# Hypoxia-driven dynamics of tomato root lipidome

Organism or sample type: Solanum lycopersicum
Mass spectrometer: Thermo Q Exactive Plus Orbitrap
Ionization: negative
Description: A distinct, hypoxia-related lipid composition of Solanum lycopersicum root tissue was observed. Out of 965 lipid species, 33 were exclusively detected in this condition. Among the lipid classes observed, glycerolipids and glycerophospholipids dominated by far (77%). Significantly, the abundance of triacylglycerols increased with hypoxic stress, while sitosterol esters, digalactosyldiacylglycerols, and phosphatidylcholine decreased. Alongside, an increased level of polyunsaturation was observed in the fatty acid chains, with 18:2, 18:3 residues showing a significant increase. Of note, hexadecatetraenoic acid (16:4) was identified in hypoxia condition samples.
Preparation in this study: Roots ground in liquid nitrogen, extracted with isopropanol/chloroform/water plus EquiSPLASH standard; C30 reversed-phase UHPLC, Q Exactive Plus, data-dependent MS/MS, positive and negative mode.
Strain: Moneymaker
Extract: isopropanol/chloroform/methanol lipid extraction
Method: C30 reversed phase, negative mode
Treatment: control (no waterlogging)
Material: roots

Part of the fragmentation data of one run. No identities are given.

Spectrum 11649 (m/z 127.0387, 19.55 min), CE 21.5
peaks = [
    (83.0487, 999),
    (88.0040, 345),
    (88.0623, 321),
    (127.0389, 678)
]

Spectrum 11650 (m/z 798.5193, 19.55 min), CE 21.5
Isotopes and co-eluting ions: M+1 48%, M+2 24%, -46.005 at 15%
peaks = [
    (100.9322, 314),
    (112.9841, 45),
    (115.9193, 686),
    (116.9267, 44),
    (116.9494, 31),
    (144.9223, 999),
    (144.9587, 68),
    (163.0326, 129),
    (724.0469, 37),
    (749.1426, 31)
]

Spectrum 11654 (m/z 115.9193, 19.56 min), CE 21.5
peaks = [
    (99.9243, 113),
    (115.9193, 999)
]

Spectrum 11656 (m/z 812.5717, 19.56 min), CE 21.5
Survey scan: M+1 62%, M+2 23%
peaks = [
    (100.9322, 164),
    (115.9193, 402),
    (158.9744, 999)
]

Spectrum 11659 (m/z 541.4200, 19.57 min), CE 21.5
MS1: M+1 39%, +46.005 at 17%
peaks = [
    (147.0547, 31),
    (162.0253, 9),
    (163.0325, 178),
    (513.4243, 93),
    (541.4196, 999)
]

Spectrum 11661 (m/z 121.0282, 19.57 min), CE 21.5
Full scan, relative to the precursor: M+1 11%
peaks = [
    (69.6346, 245),
    (71.3835, 16),
    (89.2427, 17),
    (89.6977, 16),
    (94.0282, 67),
    (97.2677, 32),
    (121.0282, 999)
]

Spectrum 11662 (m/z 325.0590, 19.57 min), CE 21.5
peaks = [
    (54.9741, 20),
    (80.9099, 17),
    (113.1090, 20),
    (162.0246, 273),
    (163.0326, 154),
    (175.8654, 34),
    (201.7636, 22),
    (307.1915, 28),
    (325.0589, 999)
]

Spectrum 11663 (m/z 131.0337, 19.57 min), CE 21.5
peaks = [
    (68.9305, 156),
    (68.9347, 999),
    (69.0331, 39),
    (85.0646, 142),
    (87.0436, 407),
    (98.9377, 41),
    (99.9243, 252),
    (113.0228, 59),
    (113.9247, 773),
    (131.0339, 154)
]

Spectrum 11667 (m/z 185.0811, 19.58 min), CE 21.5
peaks = [
    (59.0125, 46),
    (123.0802, 108),
    (125.0960, 295),
    (127.8876, 64),
    (140.8987, 569),
    (141.0546, 60),
    (141.0909, 740),
    (141.9042, 53),
    (156.8937, 999),
    (185.0811, 393)
]

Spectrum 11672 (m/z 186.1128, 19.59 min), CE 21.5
peaks = [
    (125.0959, 651),
    (142.0942, 30),
    (142.8971, 93),
    (158.8920, 183),
    (186.1128, 999)
]

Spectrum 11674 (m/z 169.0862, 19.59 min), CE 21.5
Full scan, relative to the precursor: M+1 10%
peaks = [
    (71.0485, 98),
    (83.0486, 34),
    (97.0642, 56),
    (125.0591, 114),
    (125.0958, 999),
    (169.0860, 491)
]

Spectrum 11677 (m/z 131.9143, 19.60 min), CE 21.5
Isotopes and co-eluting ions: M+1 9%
peaks = [
    (99.9243, 67),
    (100.9321, 54),
    (115.9194, 999)
]

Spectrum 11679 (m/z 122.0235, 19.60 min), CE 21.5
peaks = [
    (94.0283, 361),
    (95.0122, 53),
    (122.0236, 999)
]

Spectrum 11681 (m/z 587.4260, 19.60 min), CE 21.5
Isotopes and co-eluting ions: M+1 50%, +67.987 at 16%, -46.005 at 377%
peaks = [
    (163.0328, 74),
    (170.0483, 72),
    (399.7604, 60),
    (402.0069, 59),
    (406.3506, 70),
    (467.7630, 78),
    (541.4187, 999)
]

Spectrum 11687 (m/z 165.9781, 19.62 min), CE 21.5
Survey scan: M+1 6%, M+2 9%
peaks = [
    (69.5755, 27),
    (134.0055, 11),
    (165.9780, 999)
]

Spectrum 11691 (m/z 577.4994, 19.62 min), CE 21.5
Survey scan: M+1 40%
peaks = [
    (64.1681, 59),
    (70.8385, 15),
    (224.9131, 6),
    (577.4990, 999)
]

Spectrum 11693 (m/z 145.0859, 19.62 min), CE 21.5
peaks = [
    (83.0486, 45),
    (99.9244, 58),
    (100.9322, 592),
    (101.0595, 45),
    (101.9325, 65),
    (115.9194, 999),
    (116.9195, 111),
    (116.9273, 33),
    (145.0860, 37)
]

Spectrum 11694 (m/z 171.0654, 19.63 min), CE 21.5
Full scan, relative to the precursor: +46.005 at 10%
peaks = [
    (109.0644, 117),
    (111.0798, 62),
    (122.1156, 54),
    (126.0908, 63),
    (127.0752, 999),
    (127.1115, 164),
    (143.0814, 63),
    (171.0658, 460)
]

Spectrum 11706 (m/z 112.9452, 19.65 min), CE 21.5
peaks = [
    (68.9942, 999)
]

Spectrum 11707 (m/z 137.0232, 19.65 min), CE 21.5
peaks = [
    (93.0330, 891),
    (94.1042, 75),
    (108.0203, 174),
    (120.1380, 73),
    (137.0232, 999)
]

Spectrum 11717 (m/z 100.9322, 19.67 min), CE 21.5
peaks = [
    (83.9291, 6),
    (100.9322, 999)
]

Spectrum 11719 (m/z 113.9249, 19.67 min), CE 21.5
peaks = [
    (68.9942, 650),
    (69.9976, 580),
    (70.8912, 66),
    (97.9299, 147),
    (113.9249, 999)
]

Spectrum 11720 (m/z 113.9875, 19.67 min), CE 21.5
peaks = [
    (57.0330, 31),
    (59.0486, 34),
    (68.9943, 999),
    (69.9976, 804),
    (97.9298, 174),
    (113.9877, 182)
]

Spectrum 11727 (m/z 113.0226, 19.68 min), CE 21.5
peaks = [
    (68.9942, 999)
]

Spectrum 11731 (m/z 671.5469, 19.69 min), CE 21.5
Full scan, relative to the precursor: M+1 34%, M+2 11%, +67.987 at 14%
peaks = [
    (181.0536, 707),
    (213.1310, 596),
    (351.3624, 618),
    (391.2237, 999),
    (403.4785, 678),
    (646.1732, 663)
]

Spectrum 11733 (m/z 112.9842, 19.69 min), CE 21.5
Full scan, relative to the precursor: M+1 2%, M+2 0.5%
peaks = [
    (68.9942, 999),
    (112.9842, 95)
]

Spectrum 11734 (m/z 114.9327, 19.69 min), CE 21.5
peaks = [
    (68.9943, 186),
    (97.9298, 136),
    (99.9243, 666),
    (114.9327, 999)
]

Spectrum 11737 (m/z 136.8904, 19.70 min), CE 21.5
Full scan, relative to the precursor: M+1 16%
peaks = [
    (54.9051, 14),
    (57.0559, 14),
    (93.0331, 211),
    (99.9248, 14),
    (108.8984, 16),
    (129.9245, 16),
    (136.8905, 999)
]

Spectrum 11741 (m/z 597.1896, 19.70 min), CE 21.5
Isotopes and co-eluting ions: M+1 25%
peaks = [
    (100.9321, 183),
    (112.9843, 119),
    (115.9195, 428),
    (158.9745, 999),
    (237.8124, 45),
    (339.0931, 47),
    (379.0869, 54)
]

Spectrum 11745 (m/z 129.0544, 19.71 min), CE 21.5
peaks = [
    (85.0279, 999),
    (99.9244, 983),
    (101.0230, 357),
    (129.0541, 741)
]
